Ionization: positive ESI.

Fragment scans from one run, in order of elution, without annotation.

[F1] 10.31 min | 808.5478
233.0753 144
755.1896 153
789.2081 344
790.2031 191
804.2181 288
804.5403 492
804.8812 520
806.5864 197
806.8901 200
808.5535 999

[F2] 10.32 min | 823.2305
358.2099 138
389.2671 138
421.9544 145
562.3708 149
819.2285 225
819.5643 225
820.9014 149
821.5339 197
821.5831 242
823.2285 999

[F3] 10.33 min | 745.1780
206.1377 104
217.1068 120
725.5050 343
725.8383 290
726.1703 142
741.1738 552
741.4997 396
742.5094 112
742.8641 268
745.1749 999

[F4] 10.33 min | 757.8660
157.1037 231
331.2142 203
467.3062 275
525.8463 207
754.4751 239
754.5319 179
754.8521 518
755.1843 601
755.4575 207
755.5193 999

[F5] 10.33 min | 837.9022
351.9021 107
459.3059 94
467.8040 107
496.3271 170
759.8496 130
759.8913 92
760.2065 94
834.5831 97
836.2692 135
837.8990 999

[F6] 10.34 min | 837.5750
267.1743 197
699.4771 227
725.8403 223
774.8598 283
779.5294 210
833.2278 261
833.5748 279
835.5852 274
835.9171 381
837.5635 999

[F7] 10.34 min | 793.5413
740.5042 136
789.2103 199
789.3630 98
789.5412 999
789.8771 669
790.2089 356
790.5460 225
790.8735 96
791.2051 100
793.5431 417

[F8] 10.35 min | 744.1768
725.5023 107
725.8301 225
726.5000 110
740.1696 225
740.5098 999
740.8399 685
741.1755 312
741.5206 262
742.1806 100
744.1693 368

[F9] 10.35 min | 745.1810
175.1350 74
723.5057 66
725.4877 286
725.8260 244
740.8400 96
741.1752 149
741.5180 180
741.8399 61
743.1675 138
745.1749 999

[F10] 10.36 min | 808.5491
495.3215 105
788.8745 107
789.5515 135
804.2189 229
804.5464 141
804.8790 271
805.2405 133
806.0665 149
806.5852 199
808.5542 999

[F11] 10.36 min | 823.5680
235.1640 139
347.1747 121
745.1703 165
768.8130 121
774.2081 190
774.8696 171
819.5671 206
820.5642 155
821.0552 121
823.5662 999

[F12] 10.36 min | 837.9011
173.0785 181
380.2491 156
524.3444 124
818.8928 131
833.9042 137
834.5950 126
835.0714 142
836.0947 144
836.2788 142
837.9123 999

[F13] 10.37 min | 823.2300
449.2927 113
774.1941 113
774.8523 128
775.1928 133
819.2144 108
819.5999 157
821.2432 189
821.5782 231
821.6562 115
823.2277 999

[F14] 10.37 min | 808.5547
725.8336 69
759.5181 173
759.8528 65
760.1846 61
760.8511 71
804.5453 128
806.2203 88
806.5795 116
806.8702 101
808.5471 999

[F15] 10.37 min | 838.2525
408.2773 594
417.2669 710
519.2335 565
784.1094 623
784.9601 565
808.5593 565
834.5718 738
834.9211 550
836.2654 999
836.5844 550

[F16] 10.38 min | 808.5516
725.5115 79
759.5093 132
759.8488 169
784.2080 125
804.2218 112
804.5654 169
804.9146 156
805.2101 113
806.5587 151
808.5516 999

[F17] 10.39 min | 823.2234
526.8499 57
527.3333 64
759.8713 63
774.5369 114
774.8682 66
819.8884 58
820.0638 78
821.2382 100
821.5705 192
823.2241 999

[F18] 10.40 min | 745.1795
117.0888 64
215.1507 36
273.1894 34
325.2241 39
380.2407 34
725.8254 68
725.8633 40
741.4964 36
743.1887 60
745.1768 999

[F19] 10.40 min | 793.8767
351.2209 145
774.1983 195
774.5255 436
789.5430 309
789.8704 594
790.2151 213
790.5404 204
790.9008 186
791.8861 133
793.8687 999

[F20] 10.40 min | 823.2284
487.3201 70
562.3609 93
583.4136 63
756.5421 66
774.5258 79
803.2046 71
819.5663 65
821.2311 153
821.5912 62
823.2294 999

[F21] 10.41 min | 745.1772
117.0902 55
267.1675 68
273.1891 49
438.2889 38
524.8473 41
725.4946 41
725.8277 39
741.8420 38
743.1918 57
745.1784 999

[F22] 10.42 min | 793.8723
740.8548 114
774.1901 161
774.5299 195
774.8854 141
789.8747 423
790.5343 168
790.5800 143
791.5376 121
792.2087 134
793.8762 999

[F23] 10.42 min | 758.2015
117.0889 393
215.1450 441
524.3504 400
605.9005 379
721.4789 448
754.8409 606
755.0395 551
755.1874 999
755.5258 393
758.2111 462

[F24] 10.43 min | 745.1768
117.0911 29
438.2895 65
621.4182 29
725.4874 56
725.8287 43
741.1909 27
741.5105 32
743.1843 34
743.5261 84
745.1765 999

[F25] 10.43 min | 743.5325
737.4923 246
739.2567 264
739.9946 352
740.1678 581
740.5117 999
740.8409 757
741.0173 242
741.1804 321
741.5107 511
743.5278 255

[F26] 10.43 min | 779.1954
725.5059 116
759.5200 122
759.8490 227
760.1888 146
774.8558 204
775.1944 999
775.5332 480
775.8798 234
777.1932 165
779.2066 356

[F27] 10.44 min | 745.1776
267.1787 31
306.2036 27
438.2907 32
725.8268 32
726.8391 28
737.5043 37
742.4996 26
742.8613 29
743.1895 36
745.1796 999

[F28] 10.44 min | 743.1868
99.0770 171
215.1454 181
234.1577 212
302.2068 175
711.0297 175
739.2529 226
740.1718 322
740.5106 999
740.8412 530
741.5158 240

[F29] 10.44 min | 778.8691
725.5048 105
725.8375 87
759.5106 279
760.1929 98
774.5431 268
774.8650 999
775.1948 495
775.5378 321
776.5596 114
778.8600 400

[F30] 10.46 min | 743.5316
117.0896 328
267.1731 328
306.2112 344
725.4887 481
740.1647 751
740.2387 660
740.5049 999
740.8427 973
741.1664 529
741.5217 656

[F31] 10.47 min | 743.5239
101.0924 299
409.2709 276
725.8298 291
739.9880 264
740.1653 552
740.5104 999
740.8409 389
741.1689 424
741.5217 311
743.5184 669

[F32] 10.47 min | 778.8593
725.4905 292
759.8643 223
774.5295 323
774.8677 904
775.1955 999
775.5506 234
775.8795 198
776.2015 186
776.5459 253
778.8694 476

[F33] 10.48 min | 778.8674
759.8585 204
760.1772 140
774.5318 250
774.8618 999
775.1973 587
775.5239 323
776.0599 234
776.2048 148
777.2115 175
778.8658 770

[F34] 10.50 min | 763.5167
726.9113 30
745.1793 36
745.5156 62
759.5200 384
759.8546 999
760.1871 868
760.5273 305
760.8596 144
761.1760 53
763.5186 52

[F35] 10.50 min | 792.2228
237.1046 231
496.3200 215
696.9961 210
759.8553 252
774.5389 306
788.5352 542
788.9013 231
789.2018 999
789.5481 553
790.2081 349
